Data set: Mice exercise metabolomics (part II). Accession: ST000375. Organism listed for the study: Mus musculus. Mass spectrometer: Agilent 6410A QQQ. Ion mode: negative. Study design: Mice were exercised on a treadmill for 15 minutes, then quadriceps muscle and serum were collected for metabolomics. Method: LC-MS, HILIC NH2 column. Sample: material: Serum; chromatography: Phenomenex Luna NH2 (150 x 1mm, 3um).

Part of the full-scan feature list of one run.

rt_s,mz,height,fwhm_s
681,328.992,1.0e3,7
682,204.973,1.8e3,71
682,129.095,1.7e3,85
682,134.976,1.4e3,42
682,275.114,1.0e3,17
683,276.945,1.4e3,38
683,270.945,1.1e3,19
684,257.057,1.8e3,12
685,285.051,1.4e3,31
685,164.981,1.3e3,41
685,289.081,1.1e3,14
686,138.945,1.6e3,12
687,198.969,3.0e3,72
687,142.024,1.9e3,43
687,232.925,1.5e3,19
688,228.936,2.8e3,48
688,254.964,2.4e3,42
689,173.960,1.5e3,14
691,256.239,1.6e3,10
691,989.319,1.3e3,10
692,174.959,1.2e3,35
693,285.105,3.0e3,25
693,173.047,1.7e3,50
694,232.928,1.6e3,10
694,165.043,1.1e3,23
695,176.048,3.2e3,122
695,231.092,1.4e3,11
697,121.033,1.3e3,98
699,281.252,1.3e3,60
700,270.946,1.1e3,22
701,294.910,1.7e3,18
701,98.956,1.7e3,141
701,255.030,1.1e3,18
701,241.220,1.0e3,28
702,156.959,2.6e3,51
702,451.094,1.3e3,32
702,256.241,1.2e3,9
702,164.984,1.1e3,19
704,173.105,1.3e3,7
705,247.075,2.4e3,4
708,259.121,1.2e3,67
709,134.977,1.6e3,34
709,276.948,1.0e3,14
710,165.045,2.0e3,16
710,256.241,1.2e3,16
710,705.994,1.1e3,70
711,162.970,1.7e3,64
711,246.986,1.4e3,26
713,174.960,1.5e3,26
714,233.049,1.6e3,10
714,257.053,1.5e3,15
714,398.138,1.0e3,9
716,271.095,1.6e3,21
717,245.049,3.6e3,13
717,129.058,1.4e3,25
717,145.054,1.1e3,6
717,261.134,1.1e3,31
718,227.104,1.8e3,9
718,131.085,1.3e3,34
720,173.100,1.1e3,13
721,247.056,2.1e3,11
722,193.059,2.5e3,63
722,177.042,1.9e3,32
722,249.038,1.1e3,7
722,224.170,1.0e3,45
723,179.060,3.1e3,16
725,285.105,2.7e3,75
726,181.006,1.2e3,11
728,165.046,2.0e3,8
728,227.105,1.4e3,17
729,286.065,3.2e3,16
729,256.244,1.1e3,6
730,233.053,1.5e3,21
730,215.099,1.0e3,6
732,285.051,1.4e3,46
733,967.003,3.6e3,234
733,171.143,1.8e3,48
733,257.052,1.6e3,9
733,275.117,1.0e3,12
734,134.978,1.7e3,60
734,231.092,1.4e3,39
735,192.075,1.2e3,40
736,129.060,1.4e3,33
737,241.221,1.2e3,52
738,261.130,1.1e3,14
739,176.934,1.2e3,67
739,244.910,1.1e3,19
740,294.908,1.0e3,17
741,173.044,1.6e3,18
741,308.103,1.5e3,12
742,253.030,1.0e3,5
743,156.961,2.0e3,16
744,225.104,2.9e3,35
744,697.493,1.4e3,13
744,723.497,1.3e3,19
744,164.984,1.0e3,22
744,416.272,1.0e3,27
745,152.032,2.1e3,14
746,122.972,3.2e3,68
746,194.945,2.6e3,137
746,174.960,1.6e3,26
746,174.063,1.5e3,17
747,247.062,1.8e3,9
747,447.270,1.1e3,17
748,138.947,2.3e3,37
748,721.477,1.0e3,16
749,290.095,2.0e3,6
749,257.056,1.2e3,13
749,261.136,1.0e3,15
751,719.468,2.4e3,15
751,196.056,1.2e3,11
752,275.117,1.1e3,22
753,337.089,1.2e3,7
753,181.005,1.1e3,5
754,156.958,2.3e3,43
756,233.052,1.9e3,33
758,699.497,1.1e3,18
760,256.244,1.3e3,21
760,156.992,1.1e3,10
761,324.100,3.4e3,11
761,155.952,1.4e3,58
761,285.054,1.4e3,14
761,198.972,1.3e3,12
762,124.012,1.2e3,55
764,695.469,1.2e3,18
764,196.999,1.1e3,26
765,181.000,1.1e3,37
769,138.946,2.1e3,10
769,177.042,1.6e3,12
770,673.484,3.1e3,19
771,193.057,2.4e3,7
771,135.034,1.3e3,13
771,192.074,1.2e3,41
773,173.049,1.4e3,18
774,671.467,1.7e3,18
774,129.060,1.0e3,30
775,674.487,1.5e3,19
776,249.033,1.2e3,13
777,655.445,1.8e3,13
777,177.043,1.4e3,14
777,156.990,1.0e3,8
778,128.041,2.2e3,16
778,156.959,1.9e3,6
779,136.942,2.9e3,109
779,137.041,1.1e3,16
781,210.922,1.3e3,19
781,333.066,1.1e3,10
781,215.098,1.0e3,20
782,176.051,3.1e3,154
782,174.962,2.0e3,32
782,143.114,1.8e3,11
782,285.052,1.4e3,13
782,287.057,1.4e3,11
783,449.290,1.1e3,42
784,447.273,1.2e3,12
785,174.063,1.4e3,18
786,156.956,1.7e3,19
787,647.469,2.9e3,18
788,193.061,1.9e3,24
789,233.054,1.6e3,25
789,641.427,1.1e3,18
790,274.067,1.1e3,8
791,204.918,2.5e3,77
791,253.026,1.6e3,49
791,249.030,1.3e3,6
792,232.930,3.0e3,96
792,173.962,2.2e3,105
792,143.111,1.9e3,37
792,177.047,1.5e3,12
792,581.370,1.3e3,76
793,208.074,2.5e3,191
793,285.053,1.1e3,15
793,197.001,1.1e3,12
794,138.948,2.2e3,9
794,174.064,1.3e3,19
795,134.977,1.2e3,14
798,209.984,1.3e3,8
799,287.055,3.6e3,5
799,115.010,3.2e3,9
799,88.045,2.0e3,9
799,194.010,1.5e3,7
799,303.029,1.4e3,6
799,155.015,1.2e3,4
799,124.015,1.1e3,20
800,115.007,3.4e3,9
800,177.043,1.5e3,7
800,114.025,1.3e3,10
801,285.106,2.2e3,48
801,433.299,1.9e3,59
801,122.970,1.6e3,7
801,165.044,1.1e3,21
802,232.928,2.3e3,7
802,176.985,2.2e3,10
802,174.959,1.4e3,8
804,156.954,1.3e3,28
805,487.102,1.9e3,6
805,301.071,1.5e3,13
806,487.106,1.4e3,9
806,581.366,1.1e3,15
806,428.029,1.0e3,8
